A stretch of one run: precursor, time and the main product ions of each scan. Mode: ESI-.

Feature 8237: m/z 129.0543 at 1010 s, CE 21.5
[{53.651, 237}, {71.188, 1000}, {71.192, 424}, {85.028, 556}]

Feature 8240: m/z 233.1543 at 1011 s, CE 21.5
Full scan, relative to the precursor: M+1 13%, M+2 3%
[{68.030, 16}, {83.049, 35}, {188.942, 17}, {233.154, 1000}]

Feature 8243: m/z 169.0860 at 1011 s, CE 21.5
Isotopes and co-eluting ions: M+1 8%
[{71.049, 138}, {123.080, 56}, {125.059, 81}, {125.096, 1000}, {169.086, 308}]

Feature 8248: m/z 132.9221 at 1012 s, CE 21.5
[{100.932, 60}, {115.919, 1000}, {116.919, 35}, {132.922, 197}]

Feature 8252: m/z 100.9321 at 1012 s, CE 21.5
[{60.360, 10}, {61.713, 10}, {70.270, 44}, {70.274, 43}, {90.559, 11}, {100.932, 1000}]

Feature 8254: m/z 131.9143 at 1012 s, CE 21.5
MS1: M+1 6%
[{67.938, 20}, {99.924, 141}, {100.932, 63}, {105.077, 23}, {115.919, 1000}]

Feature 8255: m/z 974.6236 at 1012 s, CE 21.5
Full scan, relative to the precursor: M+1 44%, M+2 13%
[{100.932, 172}, {115.919, 428}, {158.974, 1000}]

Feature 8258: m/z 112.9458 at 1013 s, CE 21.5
[{68.994, 1000}]

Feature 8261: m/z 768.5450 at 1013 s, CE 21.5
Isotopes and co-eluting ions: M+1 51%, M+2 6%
[{100.932, 125}, {115.919, 374}, {116.919, 25}, {158.974, 1000}, {225.945, 29}, {277.217, 37}, {311.292, 35}, {495.309, 33}, {511.912, 33}, {680.611, 30}, {736.394, 71}]

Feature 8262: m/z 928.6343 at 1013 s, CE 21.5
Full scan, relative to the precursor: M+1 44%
[{68.994, 119}, {112.984, 1000}]

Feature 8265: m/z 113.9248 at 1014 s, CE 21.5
[{59.049, 31}, {68.994, 1000}, {69.998, 844}, {70.882, 94}, {70.886, 59}, {97.930, 83}, {113.925, 927}]

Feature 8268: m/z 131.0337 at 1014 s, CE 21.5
[{73.878, 130}, {85.064, 218}, {87.043, 369}, {99.924, 548}, {113.925, 1000}, {124.918, 148}, {131.033, 148}]

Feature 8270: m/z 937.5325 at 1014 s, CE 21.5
[{72.928, 19}, {160.009, 21}, {198.965, 23}, {219.984, 20}, {540.198, 28}, {541.210, 166}, {545.117, 28}, {891.529, 76}, {937.533, 1000}]

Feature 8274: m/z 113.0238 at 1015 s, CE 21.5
[{68.994, 1000}]

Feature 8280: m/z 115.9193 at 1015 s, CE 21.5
[{99.924, 117}, {115.919, 1000}]

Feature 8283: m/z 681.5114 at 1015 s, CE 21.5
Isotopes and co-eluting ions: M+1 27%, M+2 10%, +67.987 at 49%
[{61.812, 94}, {62.925, 117}, {64.926, 91}, {65.823, 101}, {67.702, 89}, {68.475, 110}, {68.657, 98}, {70.308, 1000}]

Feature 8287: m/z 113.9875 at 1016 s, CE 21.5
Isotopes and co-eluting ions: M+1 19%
[{58.043, 34}, {68.994, 1000}, {69.998, 969}, {97.930, 163}, {108.133, 32}, {113.987, 179}]

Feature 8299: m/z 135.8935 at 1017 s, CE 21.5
[{63.802, 52}, {69.579, 714}, {72.715, 57}, {97.266, 78}, {112.945, 53}, {135.893, 1000}]

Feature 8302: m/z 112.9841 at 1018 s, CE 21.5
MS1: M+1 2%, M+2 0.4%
[{68.994, 1000}, {112.984, 97}]

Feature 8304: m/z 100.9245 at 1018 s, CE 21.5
[{70.592, 163}, {100.925, 1000}]

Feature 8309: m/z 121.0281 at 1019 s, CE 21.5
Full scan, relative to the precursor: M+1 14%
[{52.062, 22}, {57.412, 21}, {66.708, 22}, {70.821, 134}, {82.310, 20}, {85.600, 23}, {97.265, 26}, {99.519, 23}, {121.028, 1000}]

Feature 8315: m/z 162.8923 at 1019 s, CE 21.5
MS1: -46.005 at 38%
[{101.923, 84}, {118.991, 95}, {119.049, 67}, {162.893, 1000}]

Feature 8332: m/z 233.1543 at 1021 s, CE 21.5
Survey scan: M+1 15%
[{70.879, 65}, {72.991, 15}, {119.951, 16}, {188.941, 15}, {201.941, 15}, {233.154, 1000}]

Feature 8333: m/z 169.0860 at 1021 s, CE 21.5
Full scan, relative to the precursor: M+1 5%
[{71.049, 93}, {99.859, 54}, {125.096, 1000}, {169.086, 419}]

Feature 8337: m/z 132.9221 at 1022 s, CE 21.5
[{100.932, 64}, {115.919, 1000}, {116.919, 39}, {132.922, 209}]

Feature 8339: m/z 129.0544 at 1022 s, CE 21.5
[{74.029, 594}, {85.028, 1000}, {89.056, 731}, {103.098, 632}]

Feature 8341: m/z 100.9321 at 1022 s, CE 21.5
[{99.924, 315}, {100.898, 12}, {100.925, 341}, {100.932, 1000}]

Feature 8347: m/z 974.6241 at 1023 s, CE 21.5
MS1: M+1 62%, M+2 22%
[{100.932, 158}, {115.919, 382}, {158.974, 1000}]

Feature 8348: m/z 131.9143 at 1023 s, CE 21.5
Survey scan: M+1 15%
[{71.184, 23}, {71.186, 26}, {71.190, 75}, {99.924, 100}, {100.932, 65}, {115.919, 1000}]

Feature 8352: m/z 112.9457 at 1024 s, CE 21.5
[{68.994, 1000}]

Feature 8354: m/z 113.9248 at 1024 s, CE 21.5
[{59.049, 62}, {68.994, 1000}, {69.998, 886}, {70.882, 161}, {97.930, 98}, {109.120, 24}, {113.925, 930}]

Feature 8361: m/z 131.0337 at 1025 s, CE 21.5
[{85.064, 198}, {87.043, 408}, {99.924, 310}, {104.933, 113}, {113.925, 1000}, {118.111, 122}, {131.033, 216}]

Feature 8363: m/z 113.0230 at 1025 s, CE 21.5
[{68.994, 1000}]

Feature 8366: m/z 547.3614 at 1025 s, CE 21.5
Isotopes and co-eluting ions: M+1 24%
[{68.994, 158}, {71.892, 50}, {112.984, 1000}, {142.084, 56}, {489.177, 65}, {517.236, 62}]

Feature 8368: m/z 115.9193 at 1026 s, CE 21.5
[{99.924, 114}, {115.919, 1000}]

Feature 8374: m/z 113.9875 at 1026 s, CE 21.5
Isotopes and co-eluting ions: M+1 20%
[{57.033, 34}, {59.049, 28}, {68.994, 1000}, {69.998, 977}, {76.920, 23}, {97.930, 93}, {113.987, 165}]

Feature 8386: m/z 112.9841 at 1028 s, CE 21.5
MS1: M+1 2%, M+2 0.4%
[{68.994, 1000}, {112.984, 103}]

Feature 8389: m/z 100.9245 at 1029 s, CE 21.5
[{64.079, 26}, {100.925, 1000}]

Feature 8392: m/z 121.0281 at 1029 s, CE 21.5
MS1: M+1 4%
[{65.981, 17}, {66.092, 17}, {89.887, 18}, {94.028, 19}, {95.014, 19}, {108.020, 20}, {121.028, 1000}]

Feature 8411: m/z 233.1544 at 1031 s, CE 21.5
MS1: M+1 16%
[{57.018, 13}, {83.049, 23}, {91.112, 16}, {188.941, 18}, {201.940, 19}, {233.154, 1000}]

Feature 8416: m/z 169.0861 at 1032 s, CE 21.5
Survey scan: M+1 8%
[{53.934, 60}, {71.049, 65}, {83.049, 59}, {123.079, 102}, {125.096, 1000}, {127.166, 55}, {138.888, 48}, {169.086, 384}]

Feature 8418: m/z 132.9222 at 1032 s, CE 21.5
[{100.932, 62}, {115.919, 1000}, {116.920, 43}, {132.922, 189}]

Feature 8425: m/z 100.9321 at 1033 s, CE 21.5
[{64.941, 7}, {100.932, 1000}]

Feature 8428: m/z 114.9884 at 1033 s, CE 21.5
[{53.928, 25}, {68.994, 352}, {85.891, 23}, {97.930, 100}, {99.924, 1000}, {114.989, 29}]

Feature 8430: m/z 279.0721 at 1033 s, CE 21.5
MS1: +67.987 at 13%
[{59.066, 482}, {66.982, 420}, {91.920, 374}, {126.961, 368}, {129.018, 1000}, {234.913, 480}]

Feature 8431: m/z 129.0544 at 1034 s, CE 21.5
[{63.470, 31}, {69.017, 1000}, {85.028, 51}, {97.267, 101}, {99.280, 37}]

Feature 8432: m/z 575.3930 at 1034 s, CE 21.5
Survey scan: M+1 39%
[{57.983, 32}, {60.576, 28}, {68.994, 96}, {87.506, 30}, {90.366, 32}, {97.264, 66}, {97.270, 72}, {105.725, 30}, {112.984, 1000}, {156.252, 29}, {161.227, 32}, {209.687, 36}, {219.396, 54}, {219.415, 42}]

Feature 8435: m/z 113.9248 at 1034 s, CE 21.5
[{59.049, 46}, {68.994, 1000}, {69.998, 867}, {89.057, 23}, {97.930, 86}, {113.925, 968}]

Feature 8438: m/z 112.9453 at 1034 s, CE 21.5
[{68.994, 1000}]

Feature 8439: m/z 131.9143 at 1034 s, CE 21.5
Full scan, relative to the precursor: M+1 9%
[{71.184, 26}, {71.186, 26}, {71.190, 50}, {99.924, 103}, {100.932, 67}, {115.919, 1000}]

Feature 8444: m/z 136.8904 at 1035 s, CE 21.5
[{67.937, 43}, {93.033, 204}, {93.045, 78}, {136.890, 1000}]

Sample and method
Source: Solanum lycopersicum
Acquired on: Thermo Q Exactive Plus Orbitrap
Study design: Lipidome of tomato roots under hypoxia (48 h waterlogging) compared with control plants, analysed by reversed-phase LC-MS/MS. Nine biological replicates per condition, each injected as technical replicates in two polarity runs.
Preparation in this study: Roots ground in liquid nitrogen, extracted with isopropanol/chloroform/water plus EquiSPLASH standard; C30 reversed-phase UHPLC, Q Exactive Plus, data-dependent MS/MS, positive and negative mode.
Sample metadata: method: C30 reversed phase, negative mode; material: roots; strain: Moneymaker; extract: isopropanol/chloroform/methanol lipid extraction; treatment: hypoxia (48 h waterlogging)
Study: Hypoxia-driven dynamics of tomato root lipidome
